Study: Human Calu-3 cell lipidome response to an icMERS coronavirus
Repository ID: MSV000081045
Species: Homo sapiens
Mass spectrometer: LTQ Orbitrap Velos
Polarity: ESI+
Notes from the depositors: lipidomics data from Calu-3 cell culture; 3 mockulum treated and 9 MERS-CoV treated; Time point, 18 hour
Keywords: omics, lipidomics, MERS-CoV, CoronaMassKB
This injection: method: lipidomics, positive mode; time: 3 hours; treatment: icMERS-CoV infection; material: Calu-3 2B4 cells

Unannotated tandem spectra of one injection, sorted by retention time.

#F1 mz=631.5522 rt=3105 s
144.9885 11 | 159.0260 9 | 161.0556 8 | 163.0594 17 | 164.0651 9 | 173.0499 11 | 175.0381 12 | 187.0957 10 | 189.0973 12 | 201.0661 8 | 203.0865 8 | 267.2052 17 | 268.2257 16 | 271.2019 15 | 272.2054 16 | 289.1968 23 | 290.2307 25 | 327.3099 9 | 328.3087 11 | 341.3121 10 | 342.3088 11 | 345.2737 67 | 346.2971 100 | 347.3644 22 | 556.6003 17 | 557.5909 8 | 574.5974 8 | 613.5651 9

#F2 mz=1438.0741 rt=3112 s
706.5603 90 | 720.5903 14 | 732.5848 100 | 746.6136 15 | 889.6287 5 | 915.6309 6 | 1379.0103 5

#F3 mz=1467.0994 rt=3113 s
98.9835 4 | 124.9993 13 | 184.0725 100 | 185.0762 19 | 186.0769 8

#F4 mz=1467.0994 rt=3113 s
732.7067 42 | 733.6886 100 | 734.6289 95 | 735.6039 39 | 746.6240 6 | 747.6569 14 | 748.6643 15 | 749.6434 6 | 916.6957 5 | 917.6913 7 | 1408.0890 7

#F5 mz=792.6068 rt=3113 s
146.9811 15 | 184.0725 100 | 185.0764 11 | 587.4982 6 | 609.4817 25 | 651.5234 5 | 733.4744 12

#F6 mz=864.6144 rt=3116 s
522.5415 5 | 540.5337 54 | 653.5545 23 | 679.6311 44 | 702.5264 12 | 754.6663 4 | 763.5616 7 | 806.5549 100 | 846.6528 13

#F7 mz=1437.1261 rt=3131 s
705.6936 64 | 732.6581 100 | 746.6938 9 | 915.7029 96

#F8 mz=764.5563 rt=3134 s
183.9941 100 | 227.1811 4 | 255.2327 4 | 283.2653 7 | 524.4080 11 | 579.6335 7 | 623.6093 44

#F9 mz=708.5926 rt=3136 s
184.0726 100 | 185.0762 34 | 186.0770 23

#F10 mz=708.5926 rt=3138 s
183.9597 100 | 184.9858 34 | 186.0048 22 | 690.6574 5

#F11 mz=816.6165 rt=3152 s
183.9783 15 | 629.6095 12 | 630.6326 17 | 631.6291 100 | 633.6343 6 | 718.5825 13 | 756.8476 5 | 757.5657 31 | 758.6776 24 | 799.6696 6

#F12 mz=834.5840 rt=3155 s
183.9869 100 | 184.9831 22 | 186.0154 8 | 207.8921 4 | 627.6783 5 | 649.6059 22 | 747.5247 8

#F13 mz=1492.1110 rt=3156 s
98.9836 4 | 124.9994 12 | 184.0726 100 | 185.0762 13

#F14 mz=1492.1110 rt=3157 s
732.6803 56 | 733.6699 84 | 734.6500 46 | 746.6898 8 | 747.7375 13 | 748.6635 7 | 758.6527 55 | 759.6773 100 | 760.6609 60 | 772.6735 8 | 773.6711 14 | 774.6717 10 | 916.7516 6 | 942.8453 6 | 1433.1627 11

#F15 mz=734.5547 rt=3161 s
184.0139 100 | 185.0217 29 | 186.0198 10

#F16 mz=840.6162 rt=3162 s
629.6245 7 | 653.6207 10 | 654.6287 18 | 655.6085 100 | 782.6075 44

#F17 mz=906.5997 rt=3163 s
308.0472 18 | 355.2002 8 | 356.2235 4 | 429.1355 14 | 478.4847 13 | 526.3344 51 | 527.4052 15 | 602.5350 8 | 622.5084 5 | 649.4271 7 | 650.3346 31 | 651.5316 13 | 665.7136 5 | 707.7080 5 | 766.5828 6 | 783.7349 5 | 845.7648 4 | 846.5089 100 | 847.6094 24 | 848.5997 10 | 876.0307 4 | 888.8522 18 | 889.7493 9 | 897.3417 5 | 902.2975 5

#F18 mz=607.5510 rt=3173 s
135.0515 9 | 136.0736 5 | 137.0565 8 | 149.0974 7 | 150.0925 5 | 151.0863 8 | 152.1175 4 | 153.0881 4 | 163.1088 5 | 165.1521 6 | 247.2417 19 | 248.2856 16 | 249.2509 10 | 250.2757 8 | 265.2794 97 | 266.2762 100 | 267.2762 48 | 268.2655 33 | 269.2489 5 | 321.3055 20 | 322.3202 21 | 323.4003 8 | 532.6329 26 | 533.6338 10 | 550.6893 7

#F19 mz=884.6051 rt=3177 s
184.0057 9 | 308.0893 5 | 310.1723 7 | 476.3546 10 | 478.4103 11 | 502.4788 30 | 503.4274 11 | 504.4282 15 | 603.3636 4 | 604.3613 5 | 605.6943 11 | 625.5087 5 | 628.3154 36 | 629.2674 5 | 630.3668 5 | 690.6542 4 | 699.7485 8 | 758.7485 11 | 797.6452 5 | 824.5048 100 | 825.5657 25 | 826.6265 7 | 849.7588 5 | 866.6869 20 | 867.6339 14

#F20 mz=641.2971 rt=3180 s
249.2547 5 | 267.2196 77 | 339.9973 32 | 622.9146 5 | 624.2213 100

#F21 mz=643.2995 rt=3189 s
267.2123 40 | 268.1787 13 | 269.2389 13 | 340.0226 11 | 341.0785 6 | 342.0510 15 | 625.1010 7 | 626.2052 100

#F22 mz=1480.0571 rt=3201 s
720.6311 50 | 721.6086 76 | 722.7480 39 | 734.1036 4 | 734.7494 7 | 735.7142 15 | 736.7776 6 | 758.6472 52 | 759.6353 100 | 760.6655 61 | 772.7679 4 | 773.7350 11 | 774.6685 10 | 903.6941 5 | 904.6832 5 | 942.7632 7 | 943.8601 6 | 1421.1775 11

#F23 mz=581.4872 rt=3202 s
135.0273 5 | 171.1156 4 | 173.0743 4 | 185.1412 5 | 197.2010 4 | 199.0822 7 | 201.1371 7 | 261.2198 6 | 265.2099 7 | 267.2681 13 | 277.3230 5 | 279.2705 100 | 283.2494 9 | 285.3058 4 | 297.3665 4 | 507.5434 5 | 525.3147 11 | 545.5291 5 | 562.6871 6 | 563.5796 37 | 564.6340 8

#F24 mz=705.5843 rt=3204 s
183.9905 100 | 266.2451 15 | 267.2122 5 | 687.5934 6

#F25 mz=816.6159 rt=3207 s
183.9794 13 | 605.6313 100 | 617.6931 6 | 629.6979 9 | 630.7018 17 | 631.6265 94 | 675.7582 5 | 718.5338 18 | 756.8077 7 | 757.5791 37 | 758.6330 38 | 798.7781 8 | 799.7387 5

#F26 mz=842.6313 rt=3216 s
183.9548 42 | 655.5867 12 | 656.6271 17 | 657.6573 100 | 659.5910 5 | 783.6204 19 | 784.6169 44 | 824.6450 10

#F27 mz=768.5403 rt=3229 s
146.9813 100 | 184.0726 76 | 563.5009 55 | 585.4831 83 | 586.4865 4 | 627.5238 12 | 670.4724 5 | 709.4747 28 | 768.5494 11

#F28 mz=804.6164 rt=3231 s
605.5742 100 | 621.5310 4 | 745.5400 25 | 746.5867 36

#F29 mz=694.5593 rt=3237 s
184.0726 100 | 185.0762 25 | 186.0770 11

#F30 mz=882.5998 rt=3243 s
96.1318 5 | 100.8571 4 | 118.0797 5 | 141.1388 5 | 150.0193 4 | 168.8498 4 | 184.0725 100 | 227.1997 57 | 227.8174 5 | 228.2031 30 | 249.1925 4 | 255.2305 23 | 256.2353 15 | 278.9673 4 | 283.2625 18 | 284.2637 15 | 308.0019 5 | 311.2924 47 | 312.2957 38 | 313.3004 11 | 458.2456 4 | 478.3270 6 | 502.3287 22 | 504.3453 11 | 643.6097 5 | 699.5236 6 | 785.5876 5 | 795.4877 41

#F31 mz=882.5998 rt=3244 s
184.0913 8 | 227.2284 22 | 228.1835 11 | 255.2793 5 | 283.2463 7 | 284.2637 9 | 311.3693 30 | 312.3321 36 | 313.2275 15 | 476.5268 9 | 478.4386 15 | 502.4700 34 | 504.4757 9 | 505.4651 6 | 600.3846 25 | 602.4830 8 | 626.3555 21 | 683.6690 8 | 699.6710 8 | 784.7476 12 | 795.5877 73 | 796.6013 19 | 822.5661 100 | 823.7134 58 | 824.7589 12 | 847.8912 13 | 864.7532 33 | 865.8450 13

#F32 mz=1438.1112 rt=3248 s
690.6011 4 | 691.6997 6 | 692.6252 100 | 706.6432 11 | 746.6158 84 | 747.5869 6 | 760.6108 17 | 875.5594 4 | 929.6273 10 | 1379.0977 6

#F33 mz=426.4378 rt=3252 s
109.0647 5 | 195.1372 5 | 196.1391 4 | 198.2136 11 | 259.3269 18 | 268.3091 4 | 272.3048 4 | 313.3328 5 | 323.1710 4 | 330.4061 4 | 338.3468 6 | 339.3927 5 | 352.2485 5 | 353.2821 7 | 366.3396 12 | 367.2662 8 | 391.3217 4 | 396.6785 7 | 398.4355 7 | 408.4087 100 | 409.4181 54

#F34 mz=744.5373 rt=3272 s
183.9913 15 | 601.5931 8 | 602.6779 13 | 603.6018 100

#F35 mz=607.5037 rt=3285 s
265.1872 9 | 266.2390 6 | 267.3012 5 | 277.2108 4 | 279.2338 100 | 309.2663 6 | 551.3818 12 | 589.5598 14

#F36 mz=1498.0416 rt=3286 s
716.5566 8 | 718.6274 6 | 731.6295 24 | 732.6041 84 | 746.5616 7 | 748.5399 9 | 749.6072 9 | 750.6413 9 | 766.6057 100 | 767.6197 40 | 780.6156 20 | 781.7082 5 | 792.6321 7 | 793.6192 6 | 915.7316 5 | 949.6998 27 | 950.7076 34 | 971.9098 5 | 1439.0957 6

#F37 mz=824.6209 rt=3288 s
184.0412 82 | 185.0428 22 | 186.0293 11 | 625.6056 66 | 639.6193 100 | 640.2430 5 | 683.6735 7 | 723.4777 7 | 726.6546 5 | 742.6749 23 | 765.6425 30 | 766.7762 46 | 806.5892 15 | 807.6739 10

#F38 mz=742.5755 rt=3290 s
184.0621 61 | 502.4623 4 | 601.6308 100 | 682.6260 24 | 683.5989 9

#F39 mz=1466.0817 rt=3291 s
692.6274 5 | 718.5876 51 | 719.6428 62 | 720.6952 40 | 721.6514 10 | 731.6334 49 | 732.6447 100 | 734.0450 19 | 734.6984 91 | 735.5701 43 | 746.6553 52 | 747.6719 65 | 748.6492 43 | 749.6719 10 | 760.7435 7 | 761.6232 5 | 762.7368 6 | 773.7391 5 | 792.5455 12 | 915.7687 7 | 917.6731 45 | 918.6550 63 | 929.9194 7 | 930.7604 5 | 1407.0918 13

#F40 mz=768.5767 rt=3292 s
184.0055 100 | 185.0105 17 | 527.4100 6 | 627.6039 4 | 708.6121 7 | 709.5485 18

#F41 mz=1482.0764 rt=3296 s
715.6592 6 | 716.6273 98 | 730.7149 19 | 734.6478 75 | 735.6929 100 | 736.7241 52 | 737.7249 7 | 739.8141 6 | 740.6252 26 | 745.6253 12 | 746.6467 75 | 747.6506 84 | 748.6256 66 | 749.7714 15 | 750.6937 10 | 760.7789 11 | 761.6643 15 | 762.6526 12 | 764.5845 23 | 766.6315 94 | 780.7332 16 | 792.7220 10 | 899.7380 7 | 930.0183 7 | 931.6975 9 | 949.6539 9 | 1123.8280 8 | 1423.0291 19

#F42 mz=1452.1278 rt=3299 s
717.9161 7 | 718.6803 100 | 732.7050 12 | 734.6488 69 | 735.6406 5 | 748.6688 15 | 917.6503 10 | 1393.1606 4

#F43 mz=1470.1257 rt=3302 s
734.7023 62 | 735.6343 100 | 736.5629 56 | 748.6057 9 | 749.6278 15 | 750.6294 9 | 918.6633 7 | 919.6328 4 | 1411.0387 6

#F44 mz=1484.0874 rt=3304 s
692.6736 6 | 716.5707 34 | 718.6216 93 | 730.6759 7 | 732.6703 14 | 742.5909 100 | 748.7450 5 | 756.5903 14 | 766.6168 64 | 767.4744 5 | 768.6392 71 | 780.6848 18 | 782.7179 10 | 792.7375 8 | 901.7085 6 | 925.5356 8 | 949.6998 7 | 1117.1936 6 | 1425.0984 9

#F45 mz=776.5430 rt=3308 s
183.9695 5 | 198.0133 4 | 385.2561 17 | 386.2626 33 | 387.2679 26 | 390.2639 70 | 391.2758 100 | 392.2758 54 | 635.5732 5 | 758.5458 37

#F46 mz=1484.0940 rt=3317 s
667.6528 17 | 717.6768 6 | 718.6953 69 | 723.7389 5 | 726.5815 25 | 732.6405 25 | 742.7692 41 | 744.6548 100 | 745.2759 5 | 756.6865 5 | 759.1358 6 | 761.5253 4 | 765.6067 5 | 768.6484 86 | 782.5872 45 | 784.8900 5 | 803.8837 4 | 842.6858 5 | 901.5826 8 | 1140.0326 4 | 1427.3956 6

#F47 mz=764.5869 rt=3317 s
184.0727 100 | 185.0763 44 | 186.0771 45 | 187.0803 11

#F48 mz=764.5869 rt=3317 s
183.9911 100 | 184.9751 48 | 185.9551 53 | 186.9651 11 | 705.5309 10

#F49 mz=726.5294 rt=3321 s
361.3096 19 | 362.3301 34 | 363.3279 20 | 364.3105 81 | 365.2915 100 | 366.2974 47 | 601.5742 10 | 707.6711 13 | 708.6170 34

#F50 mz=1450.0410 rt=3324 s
361.3314 9 | 362.2401 7 | 364.2721 32 | 365.2611 17 | 583.4976 6 | 584.5921 8 | 585.5928 5 | 690.7246 4 | 724.6348 52 | 725.6029 100 | 726.5768 53 | 760.7404 5 | 946.9764 6 | 947.8679 19 | 948.9524 19

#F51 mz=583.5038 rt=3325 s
201.1516 6 | 203.1266 10 | 261.2682 5 | 267.2914 7 | 269.2576 19 | 271.2203 4 | 277.3328 7 | 279.2741 100 | 285.3192 16 | 287.2151 7 | 297.2510 5 | 491.5320 16 | 509.5827 11 | 547.5731 5 | 565.5944 34
